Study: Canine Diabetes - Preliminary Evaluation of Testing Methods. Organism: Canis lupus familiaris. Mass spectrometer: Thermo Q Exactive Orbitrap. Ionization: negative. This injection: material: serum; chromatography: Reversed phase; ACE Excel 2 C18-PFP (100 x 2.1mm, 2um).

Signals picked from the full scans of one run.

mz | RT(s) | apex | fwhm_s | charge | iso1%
510.252 | 566 | 1.3e5 | 3 | 1 | 35
178.949 | 566 | 1.2e5 | 104 | - | -
200.987 | 566 | 9.7e4 | 7 | - | -
236.096 | 566 | 8.6e4 | 4 | - | -
214.145 | 567 | 6.4e5 | 2 | 1 | 11
343.086 | 567 | 1.2e5 | 3 | - | -
409.223 | 567 | 1.0e5 | 2 | 1 | 21
158.979 | 568 | 2.1e5 | 104 | - | -
92.025 | 568 | 1.6e5 | 11 | - | -
310.931 | 568 | 1.2e5 | 87 | - | -
180.900 | 568 | 1.1e5 | 103 | - | -
182.989 | 568 | 6.5e5 | 3 | 1 | 3
343.212 | 568 | 2.6e5 | 5 | 1 | 21
228.994 | 568 | 1.7e5 | 3 | - | -
333.007 | 569 | 1.3e5 | 4 | 1 | 22
391.197 | 569 | 1.4e5 | 3 | 1 | 20
227.092 | 570 | 2.3e5 | 3 | 1 | 14
191.075 | 570 | 1.1e5 | 5 | 1 | 11
232.915 | 570 | 1.0e5 | 32 | - | -
411.239 | 571 | 4.4e5 | 2 | 1 | 27
230.085 | 571 | 1.7e5 | 2 | 1 | 11
401.210 | 571 | 1.4e5 | 2 | 1 | 26
385.162 | 571 | 4.3e5 | 2 | 1 | 20
92.007 | 572 | 2.4e5 | 35 | - | -
417.159 | 572 | 1.7e5 | 4 | 1 | 23
744.325 | 572 | 1.5e5 | 2 | 1 | 41
266.923 | 572 | 1.3e5 | 5 | 1 | 10
530.279 | 573 | 3.8e5 | 3 | 1 | 31
121.030 | 573 | 2.4e5 | 4 | 1 | 7
274.112 | 573 | 1.6e5 | 3 | 1 | 14
329.070 | 573 | 1.0e5 | 4 | 1 | 16
159.103 | 574 | 1.5e5 | 3 | 1 | 8
377.218 | 574 | 8.8e4 | 2 | 1 | 20
199.098 | 575 | 6.9e5 | 2 | 1 | 11
243.124 | 575 | 1.4e5 | 2 | 1 | 14
249.985 | 575 | 4.4e5 | 5 | - | -
157.087 | 575 | 3.7e5 | 3 | 1 | 9
96.969 | 575 | 3.4e5 | 36 | - | -
250.902 | 575 | 1.6e5 | 5 | 1 | 8
225.076 | 575 | 1.0e5 | 2 | 1 | 17
514.285 | 576 | 5.3e5 | 3 | 1 | 29
194.082 | 576 | 1.3e5 | 2 | 1 | 11
384.149 | 576 | 1.2e5 | 3 | 1 | 25
357.101 | 576 | 1.9e5 | 5 | - | -
267.135 | 576 | 9.7e4 | 2 | 1 | 14
89.024 | 577 | 2.3e5 | 121 | - | -
409.223 | 577 | 1.3e5 | 2 | 1 | 26
399.194 | 577 | 8.7e4 | 2 | 1 | 27
93.007 | 578 | 9.9e4 | 12 | - | -
343.212 | 578 | 1.2e5 | 2 | 1 | 21
305.034 | 579 | 8.4e4 | 3 | - | -
275.096 | 579 | 1.6e5 | 5 | 1 | 13
179.071 | 580 | 1.7e5 | 3 | 1 | 11
129.976 | 581 | 1.3e5 | 29 | - | -
242.997 | 581 | 1.2e5 | 6 | 1 | 11
483.177 | 581 | 1.1e5 | 2 | 1 | 26
167.129 | 581 | 1.5e5 | 2 | - | -
237.113 | 582 | 1.6e5 | 2 | 1 | 12
229.144 | 582 | 8.7e4 | 3 | - | -
171.103 | 583 | 1.3e5 | 15 | - | -
205.054 | 584 | 1.3e5 | 5 | 1 | 11
238.108 | 584 | 3.1e5 | 2 | 1 | 13
377.218 | 584 | 1.4e5 | 2 | 1 | 24
270.117 | 584 | 1.4e5 | 2 | 1 | 24
189.113 | 584 | 1.1e5 | 15 | 1 | 13
341.031 | 584 | 2.3e5 | 4 | 1 | 14
199.097 | 584 | 1.4e5 | 3 | 1 | 11
381.024 | 585 | 1.2e5 | 4 | 1 | 16
244.041 | 585 | 1.1e5 | 5 | - | -
211.007 | 585 | 2.8e5 | 5 | - | -
303.008 | 585 | 1.7e5 | 5 | - | -
79.957 | 585 | 1.1e5 | 4 | - | -
252.070 | 585 | 9.1e4 | 2 | 1 | 19
375.007 | 585 | 1.5e5 | 4 | - | -
190.928 | 586 | 6.3e5 | 139 | - | -
259.097 | 586 | 1.3e5 | 2 | 1 | 17
106.041 | 587 | 6.5e5 | 1 | 1 | 7
88.988 | 587 | 3.4e5 | 1 | - | -
122.036 | 587 | 1.0e5 | 1 | - | -
107.036 | 587 | 1.0e5 | 1 | - | -
498.290 | 587 | 1.9e5 | 3 | 1 | 30
195.070 | 587 | 3.6e5 | 5 | 1 | 10
246.974 | 588 | 2.7e5 | 5 | 1 | 10
180.067 | 588 | 1.1e5 | 2 | 1 | 14
140.986 | 588 | 1.3e5 | 104 | - | -
272.096 | 589 | 4.3e5 | 3 | 1 | 13
512.269 | 589 | 2.3e5 | 4 | 1 | 32
170.944 | 589 | 8.9e4 | 30 | - | -
258.916 | 589 | 8.3e4 | 72 | - | -
411.239 | 590 | 6.9e5 | 2 | 1 | 25
401.210 | 590 | 1.3e5 | 2 | 1 | 25
435.260 | 590 | 1.0e5 | 3 | 1 | 23
243.033 | 590 | 3.2e5 | 5 | 1 | 12
343.086 | 591 | 7.1e5 | 4 | 1 | 17
119.947 | 591 | 1.2e5 | 24 | - | -
274.112 | 591 | 2.8e5 | 3 | 1 | 13
106.041 | 591 | 6.6e5 | 1 | - | -
83.025 | 591 | 5.7e5 | 5 | - | -
88.988 | 591 | 4.8e5 | 1 | - | -
92.025 | 591 | 2.0e5 | 35 | - | -
